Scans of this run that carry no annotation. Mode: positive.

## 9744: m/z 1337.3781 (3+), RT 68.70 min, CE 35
773.3737[0.17]
884.4556[0.05]
938.5635[0.05]
1019.6732[0.07]
1036.2355[0.13]
1038.3975[0.16]
1083.0378[0.06]
1222.0178[0.10]
1266.3438[0.07]
1268.7649[0.07]
1270.0966[0.05]
1284.6959[0.05]
1291.4025[0.10]
1370.4120[0.38]
1371.3726[0.38]
1420.5272[0.18]
1476.5428[1.00]
1477.1602[0.37]
1477.7662[0.25]
1557.4492[0.11]
1578.4865[0.06]
1610.1122[0.12]
1618.1798[0.66]
1618.9094[0.68]
1619.7317[0.07]
1748.6830[0.06]
1749.9318[0.05]
1846.9022[0.08]

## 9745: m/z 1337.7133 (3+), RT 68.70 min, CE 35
492.9381[0.03]
773.1781[0.13]
870.2800[0.03]
1036.0675[0.03]
1038.1550[0.20]
1128.5295[0.07]
1169.5194[0.10]
1216.6910[0.06]
1268.6465[0.07]
1370.6066[0.11]
1371.2483[0.33]
1371.9860[0.17]
1419.7355[0.06]
1420.3665[0.17]
1420.9769[0.23]
1477.1943[1.00]
1478.1802[0.13]
1479.2423[0.05]
1527.0026[0.04]
1618.2772[0.17]
1618.8785[0.36]
1619.5011[0.11]

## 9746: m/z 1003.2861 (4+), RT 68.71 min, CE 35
468.4996[0.10]
493.0533[0.17]
660.0009[0.10]
660.9130[0.16]
693.5437[0.15]
822.4034[0.21]
838.7223[0.18]
864.9387[0.14]
905.4287[0.20]
914.2533[0.45]
984.3616[0.25]
987.6445[0.14]
1079.1718[0.50]
1081.0266[0.12]
1082.9744[0.11]
1131.6107[0.33]
1144.2235[0.15]
1166.3025[1.00]
1187.3071[0.27]
1215.7224[0.77]
1216.9062[0.10]
1240.6167[0.16]
1249.1351[0.20]
1268.4725[0.18]
1319.4324[0.26]
1477.3889[0.31]
1582.5756[0.16]

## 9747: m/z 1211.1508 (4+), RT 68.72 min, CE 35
1054.4941[0.06]
1103.4570[0.05]
1256.1052[0.06]
1262.0977[0.34]
1263.2671[0.03]
1356.2748[0.04]
1394.2311[0.19]
1427.8763[0.22]
1464.9932[0.06]
1470.8014[0.19]
1471.4940[0.09]
1476.9449[1.00]

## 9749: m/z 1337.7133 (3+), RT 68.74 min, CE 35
772.7384[0.19]
773.4429[0.08]
1008.5878[0.06]
1036.7467[0.10]
1038.3323[0.34]
1128.4634[0.13]
1167.6204[0.08]
1169.0114[0.09]
1169.6479[0.10]
1215.7777[0.07]
1217.0288[0.09]
1249.4116[0.05]
1268.2122[0.23]
1269.4946[0.07]
1370.7368[0.20]
1371.3752[0.57]
1372.3376[0.06]
1420.0242[0.13]
1420.7931[0.90]
1421.9867[0.05]
1476.2107[0.08]
1476.8719[0.82]
1477.5049[1.00]
1478.4147[0.11]
1617.9814[0.12]
1618.7504[0.82]
1619.4686[0.27]
1620.2440[0.15]

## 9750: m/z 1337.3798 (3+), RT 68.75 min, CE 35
608.4376[0.06]
773.1869[0.18]
1035.9921[0.12]
1037.2744[0.11]
1038.2039[0.29]
1039.4160[0.08]
1054.0146[0.05]
1166.2954[0.06]
1167.4784[0.05]
1169.5054[0.14]
1228.2334[0.06]
1266.5981[0.08]
1268.3684[0.31]
1370.5479[0.62]
1371.3047[0.25]
1371.9670[0.08]
1419.9998[0.46]
1420.8289[0.08]
1421.5482[0.18]
1476.3605[0.78]
1477.2831[1.00]
1478.0221[0.04]
1569.2069[0.06]
1618.1178[0.62]
1619.0717[0.23]
1619.7272[0.13]
1748.8494[0.05]
1813.9078[0.05]

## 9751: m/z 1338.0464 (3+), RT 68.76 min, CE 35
626.3450[0.08]
771.2537[0.05]
773.1799[0.14]
889.6506[0.03]
1037.2528[0.04]
1038.3129[0.31]
1039.3995[0.04]
1056.3948[0.04]
1082.1858[0.10]
1128.6261[0.08]
1131.6584[0.03]
1169.2947[0.16]
1188.4529[0.04]
1216.5887[0.05]
1268.4288[0.20]
1269.4529[0.07]
1370.5004[0.07]
1371.5659[0.64]
1372.7720[0.07]
1420.9454[0.73]
1477.2954[1.00]
1478.0981[0.75]
1570.2037[0.07]
1577.7689[0.04]
1610.6012[0.04]
1618.8823[0.64]
1619.6514[0.47]

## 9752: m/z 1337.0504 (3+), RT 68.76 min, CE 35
511.0676[0.09]
624.3201[0.08]
772.2916[0.09]
773.2638[0.24]
1018.6504[0.08]
1036.0930[0.09]
1038.2831[0.10]
1056.0303[0.08]
1081.3846[0.10]
1128.6218[0.18]
1131.7458[0.09]
1168.9106[0.09]
1169.5963[0.08]
1265.0425[0.08]
1266.3214[0.34]
1268.7739[0.08]
1318.6416[0.10]
1370.5563[0.55]
1371.2336[0.50]
1419.9054[0.23]
1476.2892[1.00]
1477.3212[0.45]
1478.0635[0.12]
1562.6221[0.08]
1577.9153[0.11]
1617.8324[0.85]
1618.8248[0.56]
1846.3870[0.07]

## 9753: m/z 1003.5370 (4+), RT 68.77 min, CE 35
509.4111[0.08]
624.5249[0.11]
625.8286[0.07]
649.0469[0.08]
755.6365[0.08]
773.4790[0.12]
779.9474[0.07]
865.4663[0.24]
914.6604[0.35]
924.1151[0.22]
947.6128[0.20]
982.2234[0.13]
987.3882[0.06]
1050.1189[0.08]
1079.6417[1.00]
1080.7627[0.32]
1082.2069[0.46]
1083.2538[0.07]
1092.7950[0.09]
1129.0527[0.14]
1132.3918[0.24]
1166.9221[0.76]
1169.5452[0.06]
1216.1056[0.66]
1217.2687[0.15]
1221.6365[0.16]
1268.5963[0.12]
1371.3116[0.34]

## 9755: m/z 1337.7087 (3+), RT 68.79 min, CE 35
572.4577[0.08]
773.2303[0.12]
922.8650[0.06]
947.6573[0.07]
1056.2910[0.07]
1073.3884[0.22]
1082.4641[0.11]
1111.5986[0.08]
1244.5471[0.09]
1250.2229[0.09]
1268.7114[0.11]
1362.0184[0.11]
1371.1860[0.52]
1372.0013[0.12]
1420.4657[0.18]
1421.2286[0.38]
1476.7280[0.37]
1477.4896[1.00]
1478.4288[0.10]
1561.4415[0.12]
1577.6775[0.07]
1609.6268[0.34]
1610.2567[0.26]
1618.6676[0.73]
1619.5594[0.46]
1750.3324[0.19]
1757.6095[0.08]
1846.8153[0.06]

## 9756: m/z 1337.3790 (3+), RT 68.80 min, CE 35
511.0284[0.12]
608.5075[0.11]
698.2658[0.15]
745.0060[0.12]
773.0616[0.18]
827.3387[0.15]
1020.3362[0.21]
1047.0181[0.21]
1073.3418[0.15]
1074.4103[0.23]
1092.6637[0.14]
1128.6583[0.36]
1131.6356[0.35]
1169.9966[0.15]
1187.4539[0.11]
1270.8745[0.23]
1370.6443[0.25]
1371.8154[0.17]
1421.2723[0.57]
1477.2118[1.00]
1562.0287[0.12]
1573.6968[0.14]
1610.0712[0.14]
1619.0671[0.23]
1619.8131[0.70]
1692.2809[0.16]
1846.7589[0.24]
1999.0863[0.15]

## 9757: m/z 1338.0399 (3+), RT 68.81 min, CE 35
870.6733[0.07]
1009.2640[0.16]
1038.1426[0.17]
1039.2233[0.07]
1056.4576[0.06]
1129.0554[0.27]
1151.4258[0.07]
1169.2383[0.20]
1170.2374[0.14]
1268.5206[0.23]
1284.1703[0.25]
1371.4882[0.59]
1372.4137[0.27]
1420.7521[0.49]
1421.3809[0.16]
1422.2274[0.13]
1477.3035[1.00]
1477.9667[0.90]
1478.9401[0.15]
1561.5011[0.08]
1610.0402[0.16]
1610.6432[0.29]
1618.7708[0.64]
1619.5961[0.65]
1620.5680[0.07]
1646.8041[0.07]
1692.0532[0.08]
1693.2811[0.10]

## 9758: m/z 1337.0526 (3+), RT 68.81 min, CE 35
608.1496[0.59]
773.2870[0.49]
829.9106[0.52]
895.0754[0.34]
1038.1847[0.34]
1168.9630[0.31]
1216.2974[0.40]
1273.5240[0.51]
1371.2136[0.37]
1420.1301[0.67]
1421.1145[0.96]
1477.2198[1.00]
1500.8843[0.53]
1609.0217[0.46]
1619.9758[0.46]
1815.6742[0.26]
1919.1259[0.56]

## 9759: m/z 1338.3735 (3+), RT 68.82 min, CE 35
608.4644[0.04]
626.2454[0.08]
773.2366[0.17]
1038.2991[0.29]
1039.3280[0.12]
1056.5823[0.06]
1080.3110[0.04]
1082.9448[0.04]
1131.9257[0.05]
1169.4094[0.11]
1170.3838[0.05]
1171.0792[0.06]
1217.0037[0.07]
1268.4004[0.28]
1269.4178[0.12]
1371.4795[0.73]
1372.7195[0.11]
1420.5852[0.22]
1421.3047[0.27]
1422.1127[0.09]
1477.3167[0.74]
1477.9537[0.87]
1478.8165[0.18]
1610.4611[0.04]
1611.2972[0.06]
1618.6378[0.21]
1619.4453[1.00]
1620.4933[0.13]

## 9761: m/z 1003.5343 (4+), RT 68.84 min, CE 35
576.2275[0.87]
604.4662[0.42]
617.1642[0.89]
743.9034[0.37]
816.7864[0.33]
846.6909[0.33]
919.4575[0.49]
932.6641[0.42]
985.4388[1.00]
987.2308[0.67]
1079.6533[0.55]
1221.2440[0.61]
1644.8004[0.87]

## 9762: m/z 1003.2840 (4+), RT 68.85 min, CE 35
677.3335[0.36]
743.9072[0.36]
747.3967[0.33]
773.2487[0.39]
840.5553[0.36]
873.3438[0.23]
923.9351[0.55]
1080.1448[0.56]
1081.2429[1.00]
1130.9055[0.88]
1167.5494[0.72]
1216.2388[0.43]

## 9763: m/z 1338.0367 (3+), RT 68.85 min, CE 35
429.2315[0.06]
626.1049[0.10]
773.3701[0.08]
915.0391[0.08]
1073.8174[0.10]
1079.4259[0.07]
1080.4525[0.06]
1128.9056[0.19]
1169.4534[0.09]
1170.4934[0.16]
1216.8311[0.26]
1266.7195[0.08]
1299.0172[0.11]
1362.9160[0.08]
1371.3168[0.27]
1372.1431[0.40]
1420.9529[0.49]
1421.7666[0.18]
1477.3849[0.67]
1478.3478[0.14]
1570.6823[0.07]
1571.3444[0.06]
1608.9452[0.10]
1610.6508[0.43]
1618.2377[0.25]
1618.9657[1.00]
1620.1534[0.54]
1741.7601[0.15]

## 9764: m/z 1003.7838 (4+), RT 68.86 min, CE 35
493.0692[0.19]
511.1017[0.16]
648.4473[0.13]
724.4509[0.13]
730.8409[0.11]
772.9859[0.19]
915.1256[0.27]
926.0487[0.13]
947.3995[0.10]
975.7109[0.13]
984.8662[0.12]
988.6827[0.29]
1038.1864[0.11]
1075.4210[0.12]
1082.7676[0.77]
1129.0619[0.13]
1131.6450[0.17]
1132.7849[0.13]
1150.2166[0.11]
1167.6011[0.94]
1168.6777[0.14]
1169.9998[0.20]
1188.7581[0.27]
1216.6073[1.00]
1217.3223[0.45]
1217.9631[0.38]
1252.2555[0.10]
1715.9749[0.12]

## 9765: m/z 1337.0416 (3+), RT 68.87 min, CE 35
590.0153[0.25]
1038.2418[0.20]
1079.4897[0.34]
1089.3035[0.37]
1261.1277[0.77]
1280.2644[1.00]
1316.0209[0.37]
1319.7322[0.27]
1370.1866[0.27]
1371.2776[0.90]
1476.3447[0.17]
1557.8157[0.17]
1601.8649[0.22]
1619.0165[0.99]
1619.8705[0.65]
1757.0743[0.72]
1879.6459[0.32]

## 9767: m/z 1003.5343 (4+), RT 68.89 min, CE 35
470.4679[0.13]
744.0665[0.16]
819.2032[0.15]
823.6086[0.16]
840.6215[0.17]
986.4619[0.16]
1079.8059[0.22]
1081.8623[1.00]
1168.5007[0.13]
1218.0684[0.15]

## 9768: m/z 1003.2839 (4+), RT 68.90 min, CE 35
380.3076[0.34]
616.5850[0.38]
621.3328[1.00]
689.6840[0.58]
770.5146[0.34]
771.6291[0.24]
840.6589[0.84]
971.3787[0.31]
984.6356[0.32]
1222.6743[0.48]

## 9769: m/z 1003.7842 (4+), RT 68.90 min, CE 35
492.9373[0.36]
551.5398[0.25]
736.5909[0.40]
808.4386[0.36]
824.5331[0.53]
986.1067[0.32]
1008.5690[0.58]
1081.8228[0.91]
1082.4417[0.72]
1167.3235[1.00]
1222.8534[0.40]
1250.4124[0.69]
1529.4664[0.39]

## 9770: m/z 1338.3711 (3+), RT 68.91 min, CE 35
626.3097[0.04]
773.1307[0.10]
1038.3140[0.12]
1039.4990[0.08]
1080.9340[0.04]
1082.8739[0.09]
1130.2820[0.05]
1131.2844[0.05]
1188.5551[0.07]
1216.7346[0.06]
1217.4652[0.05]
1268.4922[0.10]
1269.5133[0.07]
1371.6406[0.51]
1372.3185[0.16]
1373.0126[0.05]
1420.6864[0.14]
1421.4696[0.40]
1476.9708[0.06]
1478.0420[1.00]
1479.6747[0.06]
1562.0182[0.05]
1610.3937[0.11]
1611.3810[0.11]
1618.4225[0.11]
1619.3445[0.48]
1619.9728[0.42]
1620.7467[0.14]

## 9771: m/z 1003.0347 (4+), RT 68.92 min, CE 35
840.7628[1.00]
886.5479[0.45]
958.5732[0.42]
970.4326[0.31]
984.6248[0.39]
1587.1560[0.69]

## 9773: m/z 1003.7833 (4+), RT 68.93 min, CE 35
722.3696[0.57]
866.0576[0.52]
871.2037[0.42]
914.6379[0.88]
923.2467[0.71]
934.4766[0.66]
1046.9807[0.48]
1075.2803[0.42]
1079.2407[1.00]
1082.4961[0.57]

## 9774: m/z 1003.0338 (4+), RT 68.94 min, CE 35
885.5355[1.00]
958.0465[0.57]

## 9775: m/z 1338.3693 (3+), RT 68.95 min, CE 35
773.2341[0.09]
1038.3115[0.16]
1039.4180[0.10]
1056.5007[0.07]
1073.9819[0.04]
1074.8000[0.11]
1080.6854[0.05]
1168.9509[0.06]
1169.7010[0.05]
1250.0474[0.06]
1268.4482[0.09]
1269.5674[0.08]
1292.4093[0.04]
1371.4788[0.43]
1372.3984[0.29]
1373.4918[0.05]
1420.0728[0.04]
1420.7738[0.12]
1421.4968[0.37]
1422.5182[0.05]
1477.4501[0.55]
1478.2186[1.00]
1561.7960[0.05]
1610.4740[0.24]
1611.3844[0.13]
1619.2179[0.76]
1620.0920[0.53]
1750.2771[0.08]

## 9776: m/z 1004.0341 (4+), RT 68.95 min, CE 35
493.0773[0.10]
511.1847[0.11]
775.5347[0.06]
856.8844[0.06]
874.4097[0.08]
914.8235[0.15]
915.7144[0.12]
924.7769[0.10]
986.0757[0.07]
988.6147[0.08]
1080.1697[0.24]
1082.3221[0.22]
1083.1134[0.27]
1129.2563[0.17]
1132.3326[0.37]
1133.3259[0.13]
1167.7014[1.00]
1169.3574[0.08]
1172.1040[0.06]
1189.4362[0.07]
1215.6671[0.07]
1217.0338[0.34]
1217.8279[0.22]
1250.2999[0.09]
1267.3965[0.12]
1336.9672[0.07]
1372.1812[0.17]
1372.8971[0.08]

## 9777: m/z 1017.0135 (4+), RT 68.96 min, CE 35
816.7404[0.38]
845.2693[0.23]
860.8109[0.32]
901.4595[0.34]
902.1970[0.38]
914.9551[0.43]
950.9532[0.56]
951.7822[0.59]
972.2664[0.32]
978.6458[0.19]
983.1523[0.55]
987.7034[0.53]
999.9597[0.34]
1000.8311[0.41]
1005.7750[0.20]
1081.3436[0.24]
1082.1743[0.59]
1082.9215[1.00]
1131.6636[0.47]
1132.3667[0.54]
1210.9050[0.19]
1216.5547[0.60]
1217.5706[0.84]
1266.9399[0.26]
1347.3544[0.20]
1371.2441[0.47]
1372.0480[0.76]
1398.5153[0.35]

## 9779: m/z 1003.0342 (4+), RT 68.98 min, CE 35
455.1683[0.75]
577.1276[0.87]
693.4746[1.00]
850.8953[0.81]
871.4243[0.93]
984.6653[0.62]
986.6731[0.79]

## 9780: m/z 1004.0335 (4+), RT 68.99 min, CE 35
492.9767[0.12]
510.8929[0.23]
790.3242[0.15]
792.5392[0.15]
865.5322[0.25]
866.8513[0.11]
874.7979[0.11]
906.4984[0.11]
915.3887[0.65]
923.7159[0.26]
991.5369[0.15]
1010.1666[0.12]
1038.3784[0.12]
1075.0134[0.13]
1080.2628[0.77]
1081.8861[0.54]
1083.0505[0.82]
1129.2196[0.22]
1129.8379[0.11]
1131.8683[0.41]
1132.9180[0.21]
1167.4558[1.00]
1170.4667[0.14]
1171.2642[0.21]
1217.0315[0.90]
1217.7640[0.26]
1238.4871[0.11]
1372.3927[0.39]

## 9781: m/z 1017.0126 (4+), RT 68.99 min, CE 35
807.5745[0.25]
816.6252[0.30]
860.7336[0.24]
892.8655[0.19]
901.8353[0.60]
914.3964[0.20]
915.1498[0.27]
950.3776[0.28]
951.2872[0.81]
979.7273[0.19]
982.9906[0.47]
987.5770[0.39]
1000.8925[0.25]
1001.6163[0.24]
1081.3623[0.25]
1082.2115[0.63]
1082.8695[0.81]
1131.5725[0.56]
1132.1910[0.33]
1132.7916[0.20]
1185.5021[0.22]
1216.0002[0.30]
1216.9493[1.00]
1217.6643[0.29]
1266.4363[0.25]
1371.6361[0.74]
1372.5500[0.33]
1398.6959[0.33]

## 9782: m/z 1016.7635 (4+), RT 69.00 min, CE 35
589.4348[0.23]
807.1948[0.20]
816.6458[0.22]
860.5262[0.44]
901.7761[0.46]
915.1460[0.19]
950.8605[0.48]
951.5671[0.51]
972.1270[0.30]
980.6395[0.21]
983.0093[0.63]
987.3911[0.52]
999.7150[0.25]
1000.8711[0.27]
1081.5450[0.29]
1082.1648[0.78]
1082.9292[0.75]
1108.7106[0.21]
1131.6586[0.34]
1132.3627[0.35]
1185.1080[0.22]
1210.4565[0.19]
1215.9985[0.35]
1216.9126[0.93]
1266.5106[0.19]
1347.2019[0.38]
1371.6654[1.00]
1398.3324[0.30]

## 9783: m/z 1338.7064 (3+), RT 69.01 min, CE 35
773.1552[0.08]
774.2018[0.04]
1038.2930[0.13]
1039.3464[0.08]
1056.2460[0.06]
1129.2012[0.06]
1169.3179[0.09]
1170.4409[0.04]
1268.4629[0.09]
1269.4988[0.06]
1370.9260[0.03]
1371.7356[0.34]
1372.4408[0.11]
1420.6791[0.06]
1421.2980[0.21]
1422.0664[0.12]
1476.9318[0.04]
1478.0415[1.00]
1610.7704[0.04]
1618.8751[0.13]
1619.5139[0.30]
1620.2775[0.21]
1750.7272[0.04]

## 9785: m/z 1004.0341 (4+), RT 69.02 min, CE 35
493.1971[0.09]
773.3684[0.10]
780.7782[0.10]
781.3842[0.06]
874.6661[0.07]
905.8914[0.16]
915.1104[0.18]
924.5426[0.12]
926.7079[0.09]
937.9835[0.06]
943.9878[0.06]
948.3289[0.17]
975.4786[0.07]
985.8154[0.11]
1080.2220[0.53]
1082.3110[0.63]
1083.4099[0.48]
1129.3474[0.13]
1131.9200[0.42]
1132.9214[0.25]
1167.5959[1.00]
1188.2161[0.09]
1189.1437[0.19]
1216.4697[0.46]
1217.7007[0.08]
1249.5249[0.08]
1250.7627[0.09]
1372.4001[0.09]

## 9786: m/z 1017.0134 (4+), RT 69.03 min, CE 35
816.5530[0.54]
845.6266[0.21]
860.4290[0.42]
892.7070[0.22]
901.3969[0.43]
902.2607[0.45]
914.8453[0.62]
942.0205[0.22]
950.9534[0.59]
951.7787[0.59]
972.0323[0.45]
983.2775[0.47]
987.6094[0.86]
1000.2300[0.34]
1000.9807[0.37]
1082.0769[0.84]
1082.8109[0.98]
1108.8018[0.34]
1131.6244[0.58]
1132.3035[0.63]
1188.4906[0.24]
1210.8281[0.28]
1216.5266[0.96]
1217.3898[1.00]
1266.6628[0.21]
1371.1925[0.70]
1371.9838[0.94]
1399.0214[0.26]

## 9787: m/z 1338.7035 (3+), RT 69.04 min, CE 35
626.2118[0.04]
773.1429[0.12]
774.2832[0.03]
1038.3169[0.18]
1039.3647[0.07]
1056.4055[0.03]
1081.9937[0.03]
1082.9591[0.04]
1129.1049[0.05]
1169.2886[0.06]
1170.3483[0.05]
1217.0254[0.06]
1250.3442[0.03]
1268.4470[0.14]
1269.4855[0.05]
1371.5973[0.34]
1372.4895[0.17]
1421.1608[0.30]
1421.9305[0.16]
1478.0178[1.00]
1610.0834[0.04]
1610.9760[0.05]
1618.8063[0.13]
1619.4408[0.29]
1620.1141[0.31]

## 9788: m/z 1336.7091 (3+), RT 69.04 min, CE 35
784.5552[0.70]
1173.6685[0.48]
1317.5399[0.37]
1391.7838[1.00]
1438.5328[0.33]

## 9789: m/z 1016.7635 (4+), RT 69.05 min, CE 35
807.3444[0.32]
816.2957[0.27]
816.9351[0.19]
844.7015[0.25]
845.6066[0.19]
860.3121[0.22]
901.6556[0.48]
914.7189[0.25]
951.2579[0.97]
971.9191[0.32]
978.5267[0.21]
979.7134[0.18]
982.8297[0.32]
987.5397[0.52]
999.8959[0.28]
1000.8799[0.39]
1005.2896[0.18]
1082.0149[0.63]
1082.8031[0.92]
1131.6285[0.43]
1132.3347[0.46]
1210.8263[0.28]
1216.2524[0.43]
1217.1143[1.00]
1266.2175[0.30]
1371.5564[0.89]
1372.4452[0.28]
1399.0262[0.24]

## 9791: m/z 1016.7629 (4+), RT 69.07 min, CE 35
807.5902[0.33]
816.6920[0.45]
845.0728[0.29]
860.4017[0.49]
900.9292[0.29]
901.7080[0.47]
914.8854[0.42]
950.9252[0.60]
951.5530[0.39]
979.5056[0.23]
983.0718[0.39]
987.0929[0.28]
987.8396[0.21]
999.6846[0.25]
1000.7495[0.55]
1081.3984[0.34]
1082.1621[0.72]
1082.8007[0.55]
1131.4614[0.58]
1132.4241[0.48]
1184.8302[0.21]
1216.6180[0.62]
1217.2271[0.44]
1217.9368[0.24]
1266.2252[0.32]
1370.6891[0.22]
1371.5380[1.00]
1372.3629[0.28]

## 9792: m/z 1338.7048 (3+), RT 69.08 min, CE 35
626.1907[0.04]
773.1521[0.13]
774.2323[0.04]
1038.2566[0.21]
1039.2344[0.09]
1056.3280[0.05]
1080.1141[0.04]
1082.5282[0.04]
1128.8857[0.05]
1129.6023[0.03]
1169.4541[0.09]
1170.4319[0.06]
1216.8647[0.10]
1217.7281[0.04]
1268.4576[0.13]
1269.4437[0.10]
1371.1682[0.15]
1372.0646[0.50]
1420.9064[0.18]
1421.6232[0.32]
1422.4133[0.05]
1477.2052[0.22]
1478.0818[1.00]
1577.4675[0.04]
1618.8953[0.17]
1619.7151[0.66]
1620.8369[0.06]
1750.9308[0.04]

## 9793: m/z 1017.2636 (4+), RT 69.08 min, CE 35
807.8427[0.16]
816.3190[0.23]
817.0259[0.22]
860.7601[0.26]
901.7485[0.52]
914.7419[0.36]
950.2693[0.28]
951.3364[0.61]
972.2186[0.23]
978.6831[0.17]
983.1184[0.39]
987.6426[0.50]
996.9563[0.16]
1000.0236[0.28]
1000.8488[0.23]
1082.0095[0.57]
1082.9622[0.92]
1131.4202[0.30]
1132.2328[0.54]
1185.6465[0.23]
1188.5725[0.16]
1216.9509[1.00]
1217.8926[0.42]
1266.5105[0.18]
1371.2111[0.41]
1371.8500[0.52]
1372.5153[0.34]
1398.2205[0.19]

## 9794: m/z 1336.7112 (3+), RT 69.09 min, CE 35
608.2732[1.00]
764.6112[0.55]
980.5314[0.60]
1318.8403[0.69]

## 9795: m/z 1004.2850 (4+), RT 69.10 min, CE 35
493.1302[0.06]
626.1142[0.13]
773.0873[0.09]
809.0958[0.06]
818.1622[0.06]
865.7889[0.06]
915.0251[0.34]
916.0651[0.06]
924.5348[0.14]
947.9287[0.07]
985.8501[0.19]
989.0995[0.06]
1079.8616[0.33]
1080.5223[0.36]
1082.4465[0.62]
1083.2428[0.34]
1083.9509[0.11]
1129.0522[0.15]
1129.7299[0.23]
1131.6259[0.16]
1132.4971[0.33]
1167.7159[1.00]
1169.6334[0.08]
1188.7454[0.17]
1216.8434[0.46]
1217.7502[0.26]
1372.0116[0.24]
1372.9771[0.09]

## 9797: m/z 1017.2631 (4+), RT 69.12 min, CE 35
807.5610[0.22]
816.7051[0.42]
860.9631[0.20]
901.3923[0.32]
902.1876[0.31]
914.9301[0.31]
950.3157[0.24]
951.3573[0.74]
952.2129[0.23]
972.2258[0.34]
983.1808[0.55]
987.4943[0.46]
999.8918[0.27]
1000.7366[0.32]
1001.4581[0.25]
1082.1376[0.54]
1082.8586[0.76]
1132.0096[0.69]
1132.8588[0.23]
1185.2806[0.26]
1188.3818[0.26]
1216.5438[0.66]
1217.4863[1.00]
1266.5262[0.29]
1371.3662[0.83]
1372.4001[0.50]
1398.4948[0.32]
1399.4847[0.23]

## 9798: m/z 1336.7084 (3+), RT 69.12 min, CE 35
789.7124[0.41]
988.5906[0.83]
1223.6006[0.69]
1591.7150[0.50]
1648.8950[1.00]

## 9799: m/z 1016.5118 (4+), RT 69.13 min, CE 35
661.5646[0.22]
807.4454[0.22]
816.3378[0.28]
860.3231[0.26]
900.7659[0.33]
901.7697[0.40]
914.4132[0.46]
950.1626[0.35]
951.2761[0.51]
976.5261[0.34]
978.3644[0.24]
979.5066[0.19]
983.0750[0.46]
987.1460[0.50]
991.9897[0.22]
1000.6714[0.35]
1079.6593[0.21]
1081.4375[0.43]
1082.3511[1.00]
1130.9561[0.29]
1131.8975[0.52]
1188.4050[0.34]
1215.6027[0.23]
1216.6084[0.97]
1217.3533[0.33]
1371.0690[0.84]
1372.0011[0.40]
1398.1024[0.21]

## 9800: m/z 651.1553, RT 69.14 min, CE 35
271.1516[1.00]
433.1961[0.05]
475.2834[0.03]
519.1656[0.64]
565.1808[0.05]

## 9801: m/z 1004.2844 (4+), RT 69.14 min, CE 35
626.1859[0.07]
695.3340[0.06]
773.3294[0.13]
774.7665[0.07]
780.5469[0.08]
842.3372[0.07]
865.3131[0.10]
915.1660[0.34]
923.9939[0.07]
938.1691[0.12]
985.6643[0.13]
1038.2959[0.07]
1080.0386[0.34]
1080.6975[0.30]
1082.1914[0.45]
1082.9742[0.48]
1083.7908[0.14]
1129.2168[0.40]
1131.8397[0.38]
1132.8665[0.19]
1167.7577[1.00]
1189.2452[0.17]
1216.4065[0.10]
1217.0420[0.54]
1217.8499[0.14]
1250.6383[0.10]
1371.7656[0.13]
1372.3903[0.21]

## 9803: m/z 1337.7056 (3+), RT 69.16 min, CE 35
626.4653[0.09]
771.5382[0.08]
773.2982[0.11]
1008.1787[0.08]
1037.9922[0.10]
1128.7097[0.08]
1169.8335[0.27]
1170.5107[0.14]
1183.4938[0.10]
1216.6593[0.20]
1264.2915[0.11]
1268.4872[0.08]
1315.8123[0.09]
1371.3276[0.47]
1420.7479[0.45]
1421.4296[0.37]
1477.2347[1.00]
1478.3859[0.22]
1561.1327[0.09]
1609.7502[0.21]
1610.5402[0.22]
1618.8258[0.92]
1619.5924[0.79]
1622.0947[0.09]
1650.4585[0.08]
1751.3605[0.11]
1846.3953[0.09]
1993.7172[0.11]

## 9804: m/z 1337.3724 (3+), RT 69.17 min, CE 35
648.3519[0.15]
773.2440[0.23]
805.4321[0.13]
1008.9777[0.30]
1038.2882[0.69]
1073.9041[0.86]
1082.0161[0.42]
1122.7775[0.24]
1131.6526[0.22]
1217.6328[0.20]
1268.2876[0.33]
1290.9568[0.13]
1313.2596[0.15]
1369.7808[0.15]
1370.9214[0.34]
1372.0187[0.43]
1420.7479[0.28]
1477.0333[0.43]
1478.1472[1.00]
1555.0753[0.13]
1618.6189[0.57]
1619.5553[0.52]
1626.8035[0.39]
1683.4095[0.15]
1740.9846[0.24]
1847.9929[0.27]

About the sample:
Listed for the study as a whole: Petroselinum crispum, blank sample
Instrument: LTQ-FT (Thermo Fisher Scientific)
Sample: tissue: shoot; treatment: cultivation shelf grown, 34S labeled; cultivar: Paramount; organism: Petroselinum crispum
Project: LC-MS analysis of parsley
Accession: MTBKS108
